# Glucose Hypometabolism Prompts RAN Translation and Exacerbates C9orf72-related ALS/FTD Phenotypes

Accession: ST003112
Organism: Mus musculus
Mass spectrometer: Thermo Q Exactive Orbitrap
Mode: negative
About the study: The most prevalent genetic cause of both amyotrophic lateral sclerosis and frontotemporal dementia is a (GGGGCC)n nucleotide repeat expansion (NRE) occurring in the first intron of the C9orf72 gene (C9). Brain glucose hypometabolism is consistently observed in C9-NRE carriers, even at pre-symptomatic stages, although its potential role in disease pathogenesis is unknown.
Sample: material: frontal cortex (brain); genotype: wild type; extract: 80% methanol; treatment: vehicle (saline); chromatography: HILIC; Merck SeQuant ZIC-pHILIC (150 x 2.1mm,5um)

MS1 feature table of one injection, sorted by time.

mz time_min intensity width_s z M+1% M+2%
188.056 12.68 2.2e4 34 - - -
414.858 12.68 2.0e4 22 - - -
296.977 12.70 5.9e4 16 - - -
172.025 12.70 3.9e4 12 - - -
286.963 12.70 3.2e4 17 - - -
244.022 12.70 2.6e4 22 - - -
174.034 12.70 2.3e4 17 - - -
143.046 12.70 1.8e4 26 - - -
139.007 12.72 6.1e4 32 - - -
484.986 12.72 6.1e4 10 - - -
125.900 12.72 5.6e4 10 - - -
222.008 12.72 3.7e4 13 - - -
426.914 12.72 2.3e4 16 - - -
170.082 12.72 2.2e4 45 - - -
238.891 12.72 2.2e4 22 - - -
241.059 12.74 8.5e4 27 - - -
209.019 12.74 2.1e4 16 - - -
497.054 12.74 2.0e4 9 - - -
435.119 12.76 2.3e5 12 1 18 -
160.025 12.76 2.1e5 12 - - -
394.846 12.76 2.0e5 20 1 11 7
170.997 12.76 1.6e5 35 - - -
314.064 12.76 2.7e4 9 - - -
533.096 12.76 2.5e4 9 - - -
119.001 12.76 1.9e4 22 - - -
193.014 12.76 1.9e4 34 - - -
506.968 12.76 1.9e4 9 - - -
172.098 12.76 1.8e4 12 - - -
299.863 12.79 6.9e4 32 - - -
446.976 12.79 5.8e4 12 - - -
116.983 12.79 3.8e4 55 - - -
328.937 12.79 2.9e4 21 - - -
137.986 12.79 2.7e4 45 - - -
367.010 12.79 1.9e4 10 - - -
193.953 12.79 1.9e4 16 - - -
205.035 12.79 1.8e4 10 - - -
336.876 12.79 1.8e4 18 - - -
319.043 12.81 1.8e5 12 1 10 -
352.890 12.81 1.2e5 21 - - -
417.020 12.81 5.2e4 12 - - -
472.822 12.81 2.4e4 16 - - -
378.886 12.81 2.3e4 26 - - -
412.857 12.81 2.2e4 13 - - -
332.890 12.83 9.5e4 16 - - -
454.813 12.83 2.9e4 17 - - -
470.834 12.83 2.7e4 12 - - -
330.953 12.83 2.3e4 18 - - -
236.902 12.85 1.7e5 21 - - -
374.846 12.85 1.1e5 16 1 18 -
392.857 12.85 1.1e5 16 1 16 -
331.984 12.85 5.5e4 17 - - -
256.910 12.85 4.7e4 22 - - -
390.954 12.85 4.4e4 17 - - -
316.876 12.85 4.2e4 17 - - -
434.864 12.85 4.2e4 23 - - -
434.813 12.85 3.2e4 13 - - -
227.032 12.85 2.7e4 10 - - -
425.080 12.87 3.0e5 12 1 13 8
122.025 12.87 1.6e5 10 - - -
350.901 12.87 7.8e4 14 - - -
255.913 12.87 7.3e4 21 - - -
315.879 12.87 5.9e4 17 - - -
296.869 12.87 5.8e4 17 - - -
523.057 12.87 5.0e4 10 - - -
125.899 12.87 3.8e4 22 - - -
346.947 12.87 3.5e4 14 - - -
276.895 12.87 2.9e4 19 - - -
272.883 12.87 2.5e4 19 - - -
452.824 12.87 2.2e4 10 - - -
372.857 12.87 2.1e4 8 - - -
270.935 12.87 2.1e4 9 - - -
312.891 12.90 1.7e5 13 - - -
336.887 12.90 6.2e4 20 - - -
410.867 12.90 5.1e4 13 - - -
408.879 12.90 4.4e4 16 - - -
356.861 12.90 4.4e4 20 - - -
190.035 12.90 3.9e4 18 - - -
274.872 12.90 3.7e4 21 - - -
220.046 12.90 3.3e4 12 - - -
358.887 12.90 3.1e4 20 - - -
278.920 12.90 2.1e4 14 - - -
337.995 12.90 1.9e4 8 - - -
240.018 12.92 2.3e5 10 - - -
234.913 12.92 1.8e5 14 - - -
330.901 12.92 1.8e5 13 1 15 7
348.912 12.92 7.1e4 12 - - -
272.924 12.92 6.9e4 18 - - -
390.868 12.92 5.4e4 13 - - -
253.924 12.92 3.8e4 13 - - -
298.931 12.92 3.5e4 26 - - -
254.919 12.92 3.3e4 7 - - -
256.917 12.92 3.3e4 21 - - -
280.909 12.92 3.2e4 18 - - -
229.954 12.92 2.9e4 23 - - -
202.943 12.92 2.8e4 26 - - -
313.890 12.92 2.8e4 12 - - -
161.009 12.92 2.7e4 26 - - -
426.889 12.92 2.6e4 9 - - -
410.880 12.92 2.1e4 10 - - -
235.913 12.92 1.9e4 12 - - -
